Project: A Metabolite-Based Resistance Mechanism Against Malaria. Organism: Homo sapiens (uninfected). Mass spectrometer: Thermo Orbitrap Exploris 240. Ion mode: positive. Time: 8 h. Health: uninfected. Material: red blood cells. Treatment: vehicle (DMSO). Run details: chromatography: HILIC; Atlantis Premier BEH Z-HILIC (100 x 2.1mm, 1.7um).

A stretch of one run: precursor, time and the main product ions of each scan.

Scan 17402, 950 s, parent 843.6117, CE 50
**major** 637.3480, 654.3580, 767.4399

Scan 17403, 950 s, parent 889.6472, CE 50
**major** 450.9719, 654.3577, 678.3805, 700.9341

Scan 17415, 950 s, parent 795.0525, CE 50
**major** 110.0720, 111.8605, 321.3201, 642.9667

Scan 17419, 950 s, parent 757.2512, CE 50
**major** 405.2237, 473.1389, 476.2526, 547.6846, 553.3129, 595.3586, 599.7357, 621.3409, 654.3563, 656.3826, 693.3740, 755.2321

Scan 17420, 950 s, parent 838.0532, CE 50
**major** 87.9209, 92.0323, 104.8498, 110.0710, 120.0811, 292.1049, 563.6060

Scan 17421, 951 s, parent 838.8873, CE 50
**major** 110.0711, 120.0799, 129.1024, 228.4259
**minor** 93.3945

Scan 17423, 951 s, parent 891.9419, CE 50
**major** 401.1646, 654.3559, 725.3793, 767.4550

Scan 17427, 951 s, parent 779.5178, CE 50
**major** 411.2326, 443.9935, 481.6836, 623.9104, 758.5840

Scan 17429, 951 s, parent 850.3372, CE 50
**major** 843.3364

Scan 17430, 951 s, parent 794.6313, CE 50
**major** 84.0809, 86.0965, 110.0711, 213.9161

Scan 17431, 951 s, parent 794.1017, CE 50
**major** 110.0708, 228.4227

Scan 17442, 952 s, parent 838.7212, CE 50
**major** 99.3720, 110.0714, 111.9047, 120.0808, 143.5707, 169.6381, 228.4268

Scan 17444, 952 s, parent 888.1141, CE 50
**major** 110.0712, 120.0812, 129.1022
**minor** 306.0751

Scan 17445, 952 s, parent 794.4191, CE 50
**major** 86.0963, 110.0715, 129.1022, 236.1310, 343.7428, 527.3141

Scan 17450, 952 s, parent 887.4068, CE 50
**major** 110.0715, 120.0806, 168.7984, 212.7496, 259.8345, 852.8795, 859.2159

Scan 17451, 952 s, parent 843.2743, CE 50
**major** 423.8430, 553.3087, 654.3538, 767.4545

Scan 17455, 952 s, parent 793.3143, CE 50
**major** 109.7084, 111.3808, 134.4331, 135.5880, 173.2927, 210.2435, 512.4796, 609.5439

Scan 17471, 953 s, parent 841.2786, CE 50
**major** 467.1882, 524.2492, 538.2280, 553.3109, 637.3375, 654.3600, 655.3622, 656.3721, 693.3810, 767.4417, 768.4438, 772.4248, 791.4171, 820.4836

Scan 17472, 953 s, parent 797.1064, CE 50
**major** 400.1626, 467.1860, 524.2465, 538.2211, 553.3095, 621.3488, 637.3231, 654.3590, 749.4346, 750.4415, 767.4392, 768.4484, 772.4293, 772.9314

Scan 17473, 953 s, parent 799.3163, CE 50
**major** 448.4023, 654.3547, 706.4239, 724.3785, 767.4347

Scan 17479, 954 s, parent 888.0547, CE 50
**major** 991.6270, 5850.5225

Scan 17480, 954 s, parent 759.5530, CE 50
**major** 755.4092

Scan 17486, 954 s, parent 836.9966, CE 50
**major** 110.0715
**minor** 102.8805, 111.1191, 231.8902, 339.6553, 410.8727, 578.6392

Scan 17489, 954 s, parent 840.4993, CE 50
**major** 462.3543, 553.3035, 556.0507, 654.3508, 655.3571, 665.3533, 685.3536, 767.4434, 772.4384, 772.9475, 773.4097, 803.4178

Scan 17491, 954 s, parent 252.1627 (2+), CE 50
**major** 84.0808, 100.0758, 117.1022
**minor** 101.9031, 129.1027, 228.4193, 375.2265

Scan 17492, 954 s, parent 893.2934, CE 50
**major** 476.2656, 576.2987, 654.3578, 767.4456, 820.4753

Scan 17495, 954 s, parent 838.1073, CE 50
**major** 110.0716, 129.1029, 147.1916, 149.9120, 325.8690, 474.4208

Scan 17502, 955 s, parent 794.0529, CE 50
**major** 84.0806, 86.0959, 110.0706, 228.1756, 337.9457

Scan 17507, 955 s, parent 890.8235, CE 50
**major** 400.1624, 524.2476, 553.3092, 554.2927, 637.3383, 654.3582, 655.3637, 749.4423, 767.4438, 768.4426, 772.4274, 813.4225, 820.4810, 866.5121

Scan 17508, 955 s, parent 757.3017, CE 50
**major** 467.1892, 524.2504, 527.7905, 553.3098, 566.3123, 598.3635, 637.3199, 654.3666, 655.3580, 693.3763, 749.4403, 755.1108

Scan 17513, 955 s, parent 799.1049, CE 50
**major** 654.3532, 709.3394, 767.4465

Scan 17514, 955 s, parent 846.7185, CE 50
**major** 767.4480, 777.6239

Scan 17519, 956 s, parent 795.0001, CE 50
**major** 84.0806, 120.9720, 146.8448, 158.9593

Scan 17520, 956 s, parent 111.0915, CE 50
**major** 70.0650, 111.0916

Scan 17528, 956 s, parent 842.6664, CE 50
**major** 493.2808, 634.3629, 654.3621, 767.4485, 772.9304

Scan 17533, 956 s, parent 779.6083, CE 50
**major** 761.7543

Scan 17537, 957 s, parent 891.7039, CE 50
**major** 467.1892, 539.2580, 600.8525, 654.3580, 655.3651, 680.3860, 727.3788, 767.4462, 768.4452, 795.4090

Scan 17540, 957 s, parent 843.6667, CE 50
**major** 460.2424, 553.3120, 637.3335, 654.3605, 656.3533, 667.3515, 767.4469, 783.4262

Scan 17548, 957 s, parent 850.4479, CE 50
**major** 403.9128, 494.9728, 630.6711, 654.3544, 767.4476

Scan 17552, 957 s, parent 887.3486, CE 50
**major** 100.9322, 110.0711, 129.1024, 474.4314

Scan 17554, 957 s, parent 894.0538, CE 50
**major** 585.0561, 651.9073, 654.3589, 655.3668, 767.4509, 866.5201

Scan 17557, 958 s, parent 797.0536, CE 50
**major** 466.2801, 467.1896, 479.2728, 538.2260, 553.3128, 621.3493, 637.3292, 654.3570, 655.3613, 749.4482, 767.4377, 768.4404, 772.4263, 772.9270

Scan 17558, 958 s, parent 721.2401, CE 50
**major** 609.7678, 654.3399, 717.3649

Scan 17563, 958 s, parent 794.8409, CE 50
**major** 416.1993, 417.9540, 423.6822, 455.9023, 518.9822, 539.0036, 568.9401, 604.8711, 609.3686, 643.4124, 675.4680, 713.4090, 756.3873

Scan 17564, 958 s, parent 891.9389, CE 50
**major** 484.2788, 547.1714, 654.3577, 655.3697, 767.4525, 829.4435, 887.0677, 888.8322

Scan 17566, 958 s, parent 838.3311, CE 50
**major** 94.2341, 110.0713, 120.0809, 156.4240, 185.5491, 670.0233
**minor** 156.3560

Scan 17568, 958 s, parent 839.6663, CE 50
**major** 110.0710, 120.0811, 129.1026
**minor** 459.4074

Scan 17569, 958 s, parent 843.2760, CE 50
**major** 467.1872

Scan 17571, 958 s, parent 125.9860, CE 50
**major** 41.5272, 45.8734, 64.6409, 69.5023, 107.6284, 108.0445

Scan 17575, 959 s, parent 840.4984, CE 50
**major** 467.1863, 500.2519, 511.2899, 520.3909, 524.2444, 637.3309, 654.3621, 767.4421, 835.4329

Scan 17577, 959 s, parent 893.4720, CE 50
**major** 553.3066, 563.3184, 654.3552, 750.4052, 767.4360

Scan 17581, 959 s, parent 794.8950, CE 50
**major** 90.9560, 110.0718, 132.0232, 420.4053, 420.4898

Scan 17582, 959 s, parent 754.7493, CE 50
**major** 1415.8386, 2682.9021, 2838.1526

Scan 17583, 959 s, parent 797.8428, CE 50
**major** 609.0423, 636.3455, 654.3564, 708.3766, 726.3759, 773.1679, 773.4147

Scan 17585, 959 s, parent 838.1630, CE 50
**major** 89.9616, 110.0717, 120.0809, 129.1023, 209.8422, 281.7204, 516.1705

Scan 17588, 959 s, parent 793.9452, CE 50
**major** 88.7760, 110.0712, 131.2403, 182.4995, 418.2304

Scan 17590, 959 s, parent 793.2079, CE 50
**major** 110.0711, 132.0795, 258.9878, 347.6552, 742.8616

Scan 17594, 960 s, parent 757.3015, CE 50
**major** 467.1898, 476.2608, 553.3145, 654.3617, 655.3539, 749.4404, 750.4301

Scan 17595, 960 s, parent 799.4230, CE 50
**major** 467.1909, 497.2146, 654.3586, 655.3627, 753.2291, 767.4421

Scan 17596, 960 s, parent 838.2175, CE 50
**major** 110.0716, 120.0812, 171.1946, 205.8400, 222.7461, 230.1122
